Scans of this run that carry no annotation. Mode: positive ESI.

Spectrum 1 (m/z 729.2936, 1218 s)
273.8182 6
367.1360 3
385.1469 6
493.1669 4
553.1885 12
554.1929 4
555.2044 3
581.2196 4
641.2409 100
642.2444 28
655.2556 3
669.2720 42
670.2758 13

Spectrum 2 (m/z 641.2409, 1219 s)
252.1839 5
273.8185 30
297.0948 6
367.1363 10
385.1467 19
405.1158 7
448.3254 5
465.1359 14
493.1690 18
553.1890 100
554.1926 20
555.2048 23
581.2198 20
582.2217 6

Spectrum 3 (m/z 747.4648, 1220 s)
240.0977 3
257.1244 3
258.1087 5
267.1340 8
273.8184 8
353.2798 9
360.1558 5
361.1389 3
377.1820 66
378.1660 58
395.1926 100
481.3392 7
729.4524 5
730.4382 10

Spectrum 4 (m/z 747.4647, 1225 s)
258.1080 5
267.1337 8
273.8183 8
353.2799 9
360.1551 5
361.1396 4
377.1818 63
378.1656 55
395.1924 100
481.3376 7
729.4526 4
730.4372 8

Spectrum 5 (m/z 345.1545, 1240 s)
124.9103 2
130.8725 2
142.8609 2
177.9517 2
241.8805 2
252.1904 3
257.1016 100
264.1034 3
273.8180 21
284.0792 4
286.8122 3
290.8698 2
327.2146 2
329.3900 4

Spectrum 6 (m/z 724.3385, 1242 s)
197.0807 5
252.2027 2
257.1019 100
271.1177 4
273.8202 13
284.0786 2
285.1333 6
345.1538 19
448.3629 3
645.6372 4

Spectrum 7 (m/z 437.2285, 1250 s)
150.0550 4
187.0867 4
205.0972 15
206.0812 14
223.1077 22
251.1026 100
269.1134 2
273.8183 4
419.2173 36

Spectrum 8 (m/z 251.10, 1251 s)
150.0551 28
168.0658 6
205.0970 76
206.0810 43
207.0764 8
223.1075 100
236.0792 8

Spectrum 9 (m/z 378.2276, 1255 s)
105.0335 7
160.0755 2
178.0861 54
188.0704 40
206.0809 100
224.0915 56
256.1904 3
360.2165 60

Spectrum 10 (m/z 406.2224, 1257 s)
105.0336 4
160.0760 4
178.0863 40
206.0811 100
224.0920 5
273.8185 3
388.2120 40

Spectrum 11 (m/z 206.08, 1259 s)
105.0337 27
160.0759 34
178.0864 100

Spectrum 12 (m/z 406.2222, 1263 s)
105.0336 3
160.0759 3
178.0863 38
206.0811 100
224.0920 6
273.8183 3
388.2119 39

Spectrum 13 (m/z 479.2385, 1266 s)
164.0343 5
209.0922 10
219.0765 3
237.0868 47
265.0817 100
283.0925 3
461.2281 76
462.2325 3

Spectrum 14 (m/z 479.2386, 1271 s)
164.0342 4
209.0920 8
219.0764 2
237.0866 42
265.0815 100
283.0923 3
461.2279 72

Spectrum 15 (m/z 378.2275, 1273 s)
105.0335 7
160.0757 3
178.0861 59
188.0703 48
206.0808 100
224.0913 63
256.1905 4
360.2164 62

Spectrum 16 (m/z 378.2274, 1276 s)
105.0336 7
160.0757 3
178.0861 59
188.0705 47
206.0809 100
224.0914 64
256.1905 5
360.2164 62

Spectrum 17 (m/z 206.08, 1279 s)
105.0338 27
160.0760 41
178.0863 100

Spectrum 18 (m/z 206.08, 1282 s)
105.0337 27
160.0759 40
178.0862 100

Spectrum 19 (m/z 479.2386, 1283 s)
164.0343 4
209.0920 9
219.0763 2
237.0867 41
265.0816 100
273.8181 3
283.0926 3
461.2280 87

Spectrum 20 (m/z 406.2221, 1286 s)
105.0337 3
160.0759 4
178.0864 38
206.0812 100
224.0920 5
273.8182 3
388.2122 38

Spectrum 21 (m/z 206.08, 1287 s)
105.0335 25
160.0757 38
178.0860 100

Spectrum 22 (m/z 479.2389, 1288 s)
164.0342 4
209.0920 10
219.0770 3
237.0868 39
265.0817 100
266.0853 4
273.8185 13
283.0926 3
284.0780 3
461.2279 84

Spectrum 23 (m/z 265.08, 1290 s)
69.9275 2
112.1027 2
127.8256 2
131.0073 2
143.0432 2
148.0663 2
164.0340 3
167.0593 2
188.1326 2
209.0924 8
237.0867 100
252.1790 2

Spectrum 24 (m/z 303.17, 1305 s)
269.1142 3
273.8184 11
284.0781 2
285.1556 58
286.1396 100

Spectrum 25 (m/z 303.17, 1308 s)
76.9861 4
105.0791 4
163.2106 4
169.7910 3
190.8635 3
243.1098 4
252.1967 6
264.1042 5
264.2780 3
273.8185 39
284.0782 5
285.1557 58
286.1397 100
297.3414 4

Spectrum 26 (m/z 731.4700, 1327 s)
223.0713 3
234.1124 3
240.0983 3
251.1390 8
344.1603 6
345.1443 17
353.2797 10
361.1866 60
362.1707 64
379.1974 100
481.3380 9
713.4582 6
714.4422 10

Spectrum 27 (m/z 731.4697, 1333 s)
223.0715 3
234.1126 5
240.0984 4
251.1392 8
273.8185 2
344.1609 6
345.1445 16
353.2799 10
361.1871 62
362.1711 62
379.1979 100
481.3383 8
713.4594 5
714.4434 11

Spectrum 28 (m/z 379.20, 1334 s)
273.8182 10
361.1866 58
362.1705 100

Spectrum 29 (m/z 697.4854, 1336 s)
217.1549 4
223.0716 3
240.0983 4
273.8186 5
310.1765 8
311.1602 22
327.2027 63
328.1868 59
345.2132 100
353.2800 15
481.3387 15
679.4744 7
680.4584 11

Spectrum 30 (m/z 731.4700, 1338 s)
234.1124 4
240.0979 4
251.1390 9
273.8179 6
344.1604 6
345.1442 17
353.2798 10
361.1867 61
362.1707 65
379.1975 100
481.3390 9
713.4592 5
714.4424 10

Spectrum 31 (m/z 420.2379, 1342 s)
105.0336 4
160.0757 4
178.0862 39
206.0810 100
224.0917 6
402.2269 37

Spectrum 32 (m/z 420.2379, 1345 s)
105.0336 3
160.0758 4
178.0862 40
206.0810 100
224.0918 6
273.8183 3
402.2270 36

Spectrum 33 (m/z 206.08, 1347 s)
105.0336 22
160.0758 33
178.0862 100

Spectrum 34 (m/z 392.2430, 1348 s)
105.0336 7
149.0234 46
150.0269 3
160.0759 3
167.0340 16
178.0863 59
188.0707 46
206.0811 100
224.0917 63
270.2063 5
273.8182 5
279.1591 17
280.1628 2
374.2326 63

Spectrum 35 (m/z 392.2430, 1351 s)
105.0336 7
113.1326 3
149.0234 57
150.0268 4
160.0758 3
167.0341 18
178.0863 60
188.0707 50
206.0811 100
224.0918 71
270.2061 4
273.8182 6
279.1591 18
374.2326 75

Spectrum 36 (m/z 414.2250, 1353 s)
246.0735 3
273.8182 3
301.1410 3
370.1985 18
371.2020 4
396.2140 100
397.2174 24

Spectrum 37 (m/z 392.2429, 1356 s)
105.0336 7
149.0235 24
150.0269 3
160.0760 4
167.0341 7
178.0863 59
188.0707 46
206.0811 100
224.0917 64
270.2065 4
279.1592 7
374.2328 65

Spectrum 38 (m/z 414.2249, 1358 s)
246.0735 3
273.8183 3
301.1407 3
370.1986 18
371.2022 4
396.2141 100
397.2176 25

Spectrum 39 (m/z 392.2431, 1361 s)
105.0338 8
113.1327 4
149.0235 91
150.0270 4
160.0762 3
167.0342 31
178.0865 59
188.0708 45
206.0813 100
224.0919 61
270.2062 4
273.8188 8
279.1593 32
374.2329 68

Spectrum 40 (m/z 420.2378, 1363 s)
105.0336 3
160.0760 4
178.0864 39
206.0812 100
224.0919 6
273.8187 7
402.2274 38

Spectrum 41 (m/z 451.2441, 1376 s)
150.0549 4
187.0865 4
205.0970 16
206.0809 13
223.1075 21
251.1024 100
273.8181 4
433.2326 33

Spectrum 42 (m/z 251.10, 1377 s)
150.0550 23
168.0652 5
187.0863 3
205.0970 74
206.0810 38
207.0764 7
223.1075 100
236.0789 10

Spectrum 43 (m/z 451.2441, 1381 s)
150.0550 5
187.0867 5
205.0972 16
206.0812 12
223.1078 21
251.1027 100
273.8182 5
433.2332 34

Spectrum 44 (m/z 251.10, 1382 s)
150.0550 22
168.0655 5
205.0971 74
206.0812 37
207.0766 8
223.1077 100
236.0794 10

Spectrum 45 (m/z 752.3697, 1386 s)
197.0810 3
252.1929 3
257.1021 46
271.1176 9
273.8184 17
284.0783 3
285.1332 100
299.1489 4
329.3924 3
345.1541 8
373.1855 15
448.3432 4
645.6115 4
651.8383 3

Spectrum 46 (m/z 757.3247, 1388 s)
273.8182 5
511.1791 2
581.2194 6
583.2354 5
609.2504 8
610.2579 2
655.2565 3
669.2722 100
670.2755 31
683.2877 8
684.2897 3
697.3031 61
698.3065 21

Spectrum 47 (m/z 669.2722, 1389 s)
272.7602 7
273.0539 6
273.8201 9
448.3584 6
495.1840 8
511.1788 9
523.2174 6
569.2151 6
581.2208 100
582.2237 23
583.2362 68
584.2391 13
609.2520 83
610.2562 20

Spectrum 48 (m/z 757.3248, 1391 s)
273.8187 6
511.1786 2
581.2203 6
583.2357 6
609.2515 8
610.2553 2
655.2574 3
669.2723 100
670.2755 30
683.2881 12
684.2891 3
697.3033 60
698.3068 19

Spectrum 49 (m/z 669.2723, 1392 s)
264.1052 9
273.8184 48
284.0792 11
329.3842 7
448.3283 8
495.1841 10
581.2202 100
582.2227 23
583.2364 79
584.2392 18
595.2366 7
609.2513 98
610.2542 18
645.5972 10

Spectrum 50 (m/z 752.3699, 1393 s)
197.0811 7
257.1023 51
264.1051 4
271.1177 22
273.8187 26
284.0801 4
285.1335 100
299.1489 5
329.3841 4
345.1551 8
373.1864 14
448.3256 4
645.5864 6
651.8439 4

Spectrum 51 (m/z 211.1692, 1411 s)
67.0543 4
81.0699 8
95.0855 27
109.1012 43
119.0855 5
121.1011 6
123.1168 10
133.1011 5
135.1168 7
137.0961 7
151.1480 14
165.1635 100
175.1478 60
193.1584 48

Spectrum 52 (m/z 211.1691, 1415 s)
67.0542 5
81.0699 7
95.0855 28
109.1011 45
121.1011 7
123.1167 10
133.1011 5
135.1167 6
137.0960 7
151.1479 15
165.1634 100
175.1478 58
193.1583 48
211.1689 20

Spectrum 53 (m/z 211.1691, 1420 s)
67.0542 4
81.0698 7
95.0855 25
109.1011 42
121.1010 7
123.1167 10
133.1010 5
135.1167 7
137.0960 7
151.1479 14
165.1634 100
175.1477 57
183.1488 5
193.1583 51

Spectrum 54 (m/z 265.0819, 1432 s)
85.8926 2
237.0869 100
238.0903 8
247.2271 3
247.2417 5
252.1998 2

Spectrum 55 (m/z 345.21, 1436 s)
88.0412 2
88.9693 2
168.0173 2
217.9182 2
252.1913 4
264.1035 3
266.0580 3
273.8183 24
284.0775 3
298.9690 2
327.2024 55
328.1865 100
329.3941 4
334.8963 3

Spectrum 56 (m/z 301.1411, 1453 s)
76.9643 3
109.1362 4
119.1470 3
141.0587 4
202.0868 3
214.0957 4
245.0787 100
246.0811 4
252.2159 7
273.8186 33
280.1104 3
283.2629 9
284.0783 5
293.3580 4

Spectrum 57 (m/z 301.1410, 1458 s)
77.8730 4
77.8785 4
86.0590 5
152.0192 4
204.7854 4
212.9565 4
244.8855 5
245.0780 100
252.2092 7
264.1041 5
264.8751 4
273.8179 43
283.2612 12
284.0781 8

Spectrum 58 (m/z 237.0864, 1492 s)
83.9878 2
136.0393 100
137.0430 5
154.0498 6
164.0343 11
171.1139 2
191.0813 95
192.0844 6
209.0918 35
219.0764 6

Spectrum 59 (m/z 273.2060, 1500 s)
121.1013 3
139.1118 5
149.0960 5
185.1171 12
203.1276 31
217.1431 55
259.1898 100

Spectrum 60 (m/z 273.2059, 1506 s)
121.1011 3
139.1116 5
149.0960 4
167.1065 2
185.1170 13
203.1273 28
217.1430 59
259.1897 100

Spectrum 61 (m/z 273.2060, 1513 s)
121.1011 2
139.1116 4
149.0960 3
185.1170 11
203.1274 28
217.1431 53
259.1898 100

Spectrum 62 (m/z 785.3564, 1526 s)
273.8181 4
539.2089 3
609.2513 9
610.2547 2
611.2672 4
683.2880 10
684.2921 4
697.3033 100
698.3067 34
711.3193 10
712.3218 3
725.3347 8
726.3394 2

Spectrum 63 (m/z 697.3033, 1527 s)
273.8177 5
325.1254 3
395.1678 3
413.1772 4
451.1553 3
523.2142 5
539.2114 4
595.2324 3
609.2516 100
610.2549 25
611.2673 39
612.2702 11
623.2670 3
645.6583 4

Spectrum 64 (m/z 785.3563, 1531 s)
273.8183 4
539.2083 2
609.2510 8
610.2545 3
611.2670 4
683.2876 13
684.2905 4
697.3029 100
698.3064 31
711.3186 12
712.3209 5
725.3335 7
726.3365 3

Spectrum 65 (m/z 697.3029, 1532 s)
252.2088 4
273.8181 24
451.1572 5
521.1954 5
523.2161 5
539.2126 6
595.2365 8
597.2496 8
609.2509 100
610.2543 28
611.2667 41
612.2692 14
623.2654 10
645.6638 5

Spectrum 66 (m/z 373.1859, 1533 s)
127.0388 7
145.0347 5
197.0822 6
239.2988 5
252.2185 7
264.1047 6
265.9060 6
266.0914 5
271.1176 16
273.8182 43
283.2638 11
284.0776 9
285.1333 100
354.2052 5

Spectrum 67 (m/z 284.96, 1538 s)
124.9999 13
160.9765 15
183.1378 63
186.9920 26
197.1535 4
222.9685 100
248.9841 2
273.8179 6

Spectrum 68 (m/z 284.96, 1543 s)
125.0002 12
160.9768 14
183.1384 79
186.9924 26
222.9690 100
248.9848 2
273.8188 6

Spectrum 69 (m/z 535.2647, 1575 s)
237.0868 35
238.0903 4
265.0816 100
266.0852 10

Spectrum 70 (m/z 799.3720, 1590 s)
273.8185 9
609.2524 5
611.2694 3
623.2667 7
625.2807 3
637.2828 3
697.3035 51
698.3065 17
711.3190 100
712.3223 32
725.3342 24
726.3376 9
739.3496 9
740.3492 3

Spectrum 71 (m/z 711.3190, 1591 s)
252.1885 7
264.1045 8
273.8183 44
284.0795 8
448.3354 6
609.2517 43
610.2535 8
611.2683 19
623.2674 100
624.2714 27
625.2828 49
626.2852 14
637.2799 16
645.6028 8

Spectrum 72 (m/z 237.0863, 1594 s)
73.0491 2
136.0391 100
137.0423 3
139.0720 2
154.0495 8
164.0339 14
191.0811 97
192.0841 6
209.0916 42
218.8002 2
219.0753 5
226.1127 2

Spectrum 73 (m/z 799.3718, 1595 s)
273.8180 4
539.2100 3
553.2241 2
609.2509 7
611.2661 2
623.2670 7
624.2697 2
625.2824 5
697.3029 40
698.3064 14
711.3183 100
712.3215 35
725.3334 9
726.3362 3

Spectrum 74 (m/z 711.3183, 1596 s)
273.8181 27
284.0782 5
427.1946 6
448.3689 5
537.2322 5
553.2271 5
609.2508 44
610.2543 13
611.2668 14
623.2664 100
624.2694 28
625.2821 49
626.2850 13
637.2803 5

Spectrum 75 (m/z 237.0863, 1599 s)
57.9968 3
69.0525 2
86.8879 3
107.9135 3
136.0392 97
144.9841 3
154.0497 7
164.0341 19
171.8811 3
191.0811 100
192.0845 6
209.0917 44
214.1413 3
219.0767 5

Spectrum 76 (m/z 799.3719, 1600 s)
273.8183 8
609.2512 6
623.2678 7
625.2823 4
697.3032 38
698.3061 13
711.3186 100
712.3220 33
725.3338 10
726.3370 4

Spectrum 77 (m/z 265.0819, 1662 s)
164.0342 2
209.0918 2
237.0866 100
238.0901 11
252.2142 2

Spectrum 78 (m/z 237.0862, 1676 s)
73.0613 3
125.0337 3
136.0392 100
137.0421 6
154.0497 8
164.0340 17
186.9047 3
191.0811 96
192.0846 5
194.9724 3
209.0916 63
219.0749 6
221.7596 4
223.1616 3

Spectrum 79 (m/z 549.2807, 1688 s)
237.0869 27
252.1958 3
264.1040 3
265.0818 100
265.9645 2
273.8184 20
284.0775 3
291.7130 2
329.3988 2
355.3622 2
425.9088 2
448.3503 5
524.0610 2
547.7285 2

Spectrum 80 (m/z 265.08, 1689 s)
80.9132 3
92.9342 3
123.9285 3
134.9952 3
150.8231 3
199.2564 3
202.1282 4
237.0871 100

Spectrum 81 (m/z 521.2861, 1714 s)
237.0869 100
252.2012 2
273.8184 16
284.0786 3
448.3578 4

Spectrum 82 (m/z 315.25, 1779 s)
139.1117 3
185.1170 15
203.1273 39
259.1898 100

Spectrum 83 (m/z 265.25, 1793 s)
70.9476 2
95.0858 3
109.1013 3
131.0565 2
135.1170 4
149.1328 4
163.1481 7
177.1643 4
191.1798 4
222.2440 2
247.2419 100
252.2064 2
254.7347 2

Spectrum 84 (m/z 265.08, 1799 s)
237.0870 100

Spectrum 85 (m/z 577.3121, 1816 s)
237.0870 27
252.2085 3
264.1051 2
265.0818 100
273.8185 14
284.0773 3
448.3683 2
537.4042 2

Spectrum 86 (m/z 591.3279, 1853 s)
237.0869 30
265.0817 100
273.8182 10
284.0788 2

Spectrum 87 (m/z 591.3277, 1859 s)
231.1590 2
237.0864 30
252.1994 3
265.0812 100
265.9344 2
273.8176 19
284.0790 3
329.4032 4
448.3543 4

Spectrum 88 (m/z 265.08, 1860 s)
116.9790 3
130.8867 2
158.0066 2
171.0944 2
178.2173 3
181.7940 3
222.8951 3
237.0865 100
252.2037 5

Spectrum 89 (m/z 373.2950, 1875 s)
252.2268 2
273.8178 17
284.0768 3
299.2573 100
334.9035 2

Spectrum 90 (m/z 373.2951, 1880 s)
134.8517 2
148.0207 2
226.2406 2
237.2937 2
252.2104 3
265.8560 2
265.8826 2
273.8179 21
275.2243 2
284.0779 5
299.2573 100
321.9452 2
322.1020 2
339.0880 2

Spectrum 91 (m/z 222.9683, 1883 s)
57.0782 5
68.9671 4
81.9943 4
87.0014 5
95.8871 4
98.9844 9
121.9762 5
124.9996 12
133.0282 5
141.1454 5
160.9764 100
173.0002 4
204.9190 5

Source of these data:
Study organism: Bacteria
Acquired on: LTQ Orbitrap
Preparation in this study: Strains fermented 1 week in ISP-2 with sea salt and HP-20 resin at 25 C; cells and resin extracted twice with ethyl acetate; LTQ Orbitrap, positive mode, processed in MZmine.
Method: LTQ Orbitrap positive mode
Material: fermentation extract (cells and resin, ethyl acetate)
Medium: ISP-2 broth with sea salt
Strain: isolate KP077
Project: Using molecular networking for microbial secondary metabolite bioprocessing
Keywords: Actinomycetes, Bacillus
